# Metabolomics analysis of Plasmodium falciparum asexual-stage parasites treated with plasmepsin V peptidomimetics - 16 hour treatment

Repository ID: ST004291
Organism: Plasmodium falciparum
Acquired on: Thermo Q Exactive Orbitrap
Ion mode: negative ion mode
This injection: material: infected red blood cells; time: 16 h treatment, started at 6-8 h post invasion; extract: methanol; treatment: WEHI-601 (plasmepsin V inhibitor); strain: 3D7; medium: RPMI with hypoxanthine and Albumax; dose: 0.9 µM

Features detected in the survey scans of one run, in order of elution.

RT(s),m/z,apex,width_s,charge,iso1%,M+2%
946,101.061,5.0e4,6,-,-,-
946,293.831,5.0e4,13,-,-,-
947,774.602,1.3e5,43,1,60,-
947,392.784,1.1e5,46,-,-,-
947,116.945,1.1e5,13,-,-,-
947,568.653,8.1e4,25,-,-,-
947,694.623,5.9e4,8,-,-,-
947,456.751,5.4e4,8,-,-,-
947,156.920,5.0e4,45,-,-,-
947,588.707,4.9e4,8,-,-,-
947,663.620,4.5e4,15,-,-,-
947,743.602,4.4e4,10,-,-,-
948,638.686,2.6e5,46,-,-,-
948,712.600,2.0e5,50,-,-,-
948,116.951,1.5e5,56,-,-,-
948,116.973,1.2e5,11,-,-,-
948,160.935,1.0e5,32,-,-,-
948,299.865,8.8e4,38,-,-,-
948,261.909,7.7e4,53,-,-,-
948,160.924,7.4e4,10,-,-,-
948,236.836,6.6e4,8,-,-,-
948,737.645,6.5e4,21,-,-,-
948,594.665,5.6e4,9,-,-,-
948,593.664,5.5e4,23,-,-,-
948,844.557,5.2e4,7,-,-,-
948,516.682,5.1e4,25,-,-,-
948,236.901,5.0e4,12,-,-,-
948,988.427,4.8e4,4,-,-,-
948,740.640,4.4e4,7,-,-,-
949,116.976,1.0e5,11,-,-,-
949,643.646,7.2e4,12,-,-,-
949,645.642,5.3e4,6,-,-,-
949,340.814,8.8e4,50,-,-,-
949,160.972,8.5e4,9,-,-,-
949,693.624,6.8e4,10,-,-,-
949,613.646,5.9e4,5,-,-,-
949,725.627,4.8e4,6,-,-,-
950,116.953,1.4e5,26,-,-,-
950,399.822,4.6e4,12,-,-,-
951,162.954,1.8e5,96,-,-,-
952,354.827,4.3e4,9,-,-,-
953,542.697,6.9e4,4,-,-,-
953,573.699,5.9e4,5,-,-,-
953,544.696,5.8e4,4,-,-,-
953,543.695,5.1e4,5,-,-,-
953,642.660,4.7e4,6,-,-,-
954,710.622,1.2e5,12,-,-,-
954,648.621,1.1e5,58,-,-,-
954,550.659,7.7e4,10,-,-,-
954,160.927,7.2e4,9,-,-,-
954,523.719,6.0e4,8,-,-,-
954,924.451,5.2e4,6,-,-,-
954,284.268,5.1e4,12,-,-,-
954,236.886,5.0e4,5,-,-,-
954,886.496,5.0e4,5,-,-,-
954,260.026,4.7e4,12,-,-,-
955,510.704,1.9e5,60,-,-,-
955,610.664,1.5e5,6,1,40,-
955,672.664,1.2e5,63,-,-,-
955,748.582,1.1e5,7,-,-,-
955,750.572,7.8e4,6,-,-,-
955,158.025,5.8e4,8,-,-,-
956,161.046,8.7e4,17,-,-,-
956,468.715,6.4e4,14,-,-,-
957,548.660,1.6e5,8,-,-,-
957,317.058,1.5e5,15,-,-,-
957,572.707,1.5e5,52,-,-,-
957,412.748,1.1e5,35,-,-,-
957,592.682,5.4e4,6,-,-,-
958,546.681,1.8e5,21,-,-,-
958,330.802,1.3e5,19,-,-,-
958,434.794,9.6e4,25,-,-,-
958,713.476,8.6e4,21,1,48,42
958,512.709,7.6e4,18,-,-,-
958,622.610,7.5e4,6,-,-,-
958,208.894,6.5e4,14,-,-,-
958,261.138,6.4e4,19,-,-,-
958,960.434,4.8e4,24,-,-,-
958,504.691,4.6e4,19,-,-,-
959,446.724,2.1e5,18,-,-,-
959,466.716,1.3e5,46,-,-,-
959,684.598,9.2e4,25,-,-,-
959,334.838,9.1e4,18,-,-,-
959,154.934,9.0e4,13,-,-,-
959,820.531,7.5e4,20,-,-,-
959,157.942,6.8e4,7,-,-,-
959,206.947,6.7e4,31,-,-,-
959,366.779,6.7e4,13,-,-,-
959,303.095,5.3e4,6,-,-,-
959,490.306,5.2e4,5,-,-,-
959,824.516,4.7e4,11,-,-,-
959,688.586,4.4e4,6,-,-,-
960,444.747,2.2e5,12,-,-,-
960,364.781,2.1e5,14,-,-,-
960,508.726,1.9e5,19,-,-,-
960,236.881,1.3e5,23,-,-,-
960,538.669,8.3e4,14,-,-,-
960,317.146,8.2e4,10,-,-,-
960,586.637,7.8e4,25,-,-,-
960,213.908,7.7e4,9,-,-,-
960,290.804,7.0e4,7,-,-,-
960,256.863,6.3e4,19,-,-,-
960,608.683,6.3e4,13,-,-,-
960,540.668,5.8e4,7,-,-,-
960,968.409,5.1e4,5,-,-,-
961,310.812,2.4e5,13,-,-,-
961,482.703,2.0e5,12,-,-,-
961,620.616,1.8e5,14,1,11,-
961,234.899,1.8e5,11,-,-,-
961,618.636,1.8e5,12,-,-,-
961,136.924,1.7e5,16,-,-,-
961,656.593,1.5e5,12,1,28,60
961,504.768,1.3e5,8,-,-,-
961,754.570,1.3e5,10,-,-,-
961,542.725,1.3e5,10,-,-,-
961,544.701,1.1e5,13,-,-,-
961,678.658,9.1e4,6,-,-,-
961,448.726,8.3e4,14,-,-,-
961,720.573,7.2e4,18,-,-,-
961,794.514,6.9e4,8,-,-,-
961,311.169,6.3e4,262,-,-,-
961,686.593,6.2e4,10,-,-,-
961,640.701,5.9e4,6,-,-,-
961,994.423,5.4e4,10,-,-,-
961,370.834,5.3e4,9,-,-,-
961,966.415,5.3e4,7,-,-,-
961,1034.372,5.3e4,9,-,-,-
961,788.543,5.2e4,5,-,-,-
961,682.618,5.0e4,9,-,-,-
961,428.856,4.9e4,8,-,-,-
961,832.479,4.9e4,5,-,-,-
961,602.744,4.5e4,7,-,-,-
961,387.118,4.5e4,12,-,-,-
962,270.858,2.8e5,12,-,-,-
962,580.680,2.3e5,9,-,-,-
962,214.892,2.1e5,12,-,-,-
962,178.916,1.8e5,14,-,-,-
962,254.846,1.4e5,12,-,-,-
962,292.923,1.1e5,8,-,-,-
962,333.059,9.7e4,13,-,-,-
962,716.614,8.8e4,6,-,-,-
962,792.527,8.3e4,14,-,-,-
962,410.771,8.3e4,11,-,-,-
962,830.481,8.1e4,9,-,-,-
962,98.974,8.0e4,15,-,-,-
962,930.441,6.5e4,6,-,-,-
962,532.686,6.4e4,9,-,-,-
962,484.702,6.3e4,10,-,-,-
962,1032.380,5.6e4,11,-,-,-
962,996.413,5.5e4,13,-,-,-
962,706.579,5.2e4,5,-,-,-
962,551.666,5.1e4,11,-,-,-
962,932.435,4.6e4,9,-,-,-
963,582.657,1.4e5,16,-,-,-
963,474.752,1.0e5,16,-,-,-
963,466.812,9.1e4,8,-,-,-
963,96.963,8.0e4,12,-,-,-
963,174.918,7.4e4,18,-,-,-
963,290.849,5.5e4,12,-,-,-
963,174.947,5.0e4,8,-,-,-
963,273.841,4.9e4,15,-,-,-
963,638.608,4.8e4,6,-,-,-
963,196.951,4.5e4,7,-,-,-
963,520.658,4.4e4,6,-,-,-
963,671.591,4.4e4,12,-,-,-
964,584.638,1.6e5,32,-,-,-
964,502.692,1.1e5,21,-,-,-
964,622.614,8.7e4,17,-,-,-
964,782.575,8.6e4,13,-,-,-
964,152.927,7.4e4,13,-,-,-
964,96.959,7.3e4,5,-,-,-
964,756.559,7.2e4,14,-,-,-
964,858.499,7.1e4,14,-,-,-
964,96.980,6.0e4,7,-,-,-
964,506.747,5.5e4,12,-,-,-
964,96.977,5.5e4,9,-,-,-
964,208.903,5.5e4,14,-,-,-
964,639.604,5.2e4,10,-,-,-
964,616.641,5.1e4,8,-,-,-
964,894.468,4.9e4,10,-,-,-
964,958.449,4.7e4,16,-,-,-
965,224.166,1.4e5,141,-,-,-
965,134.047,1.4e5,22,-,-,-
965,646.641,8.7e4,23,1,60,-
965,856.507,8.6e4,15,-,-,-
965,822.524,6.7e4,22,-,-,-
965,615.646,5.0e4,7,-,-,-
965,96.962,4.4e4,11,-,-,-
966,185.112,4.5e4,8,-,-,-
966,665.622,4.5e4,9,-,-,-
967,219.062,4.9e4,12,-,-,-
967,193.035,4.4e4,15,-,-,-
968,445.053,1.9e5,13,1,19,-
968,160.935,7.4e4,31,-,-,-
968,746.597,7.2e4,43,-,-,-
968,922.470,7.0e4,8,-,-,-
968,578.676,6.2e4,9,-,-,-
968,996.405,5.5e4,7,-,-,-
968,116.976,4.7e4,15,-,-,-
969,786.546,6.7e4,49,-,-,-
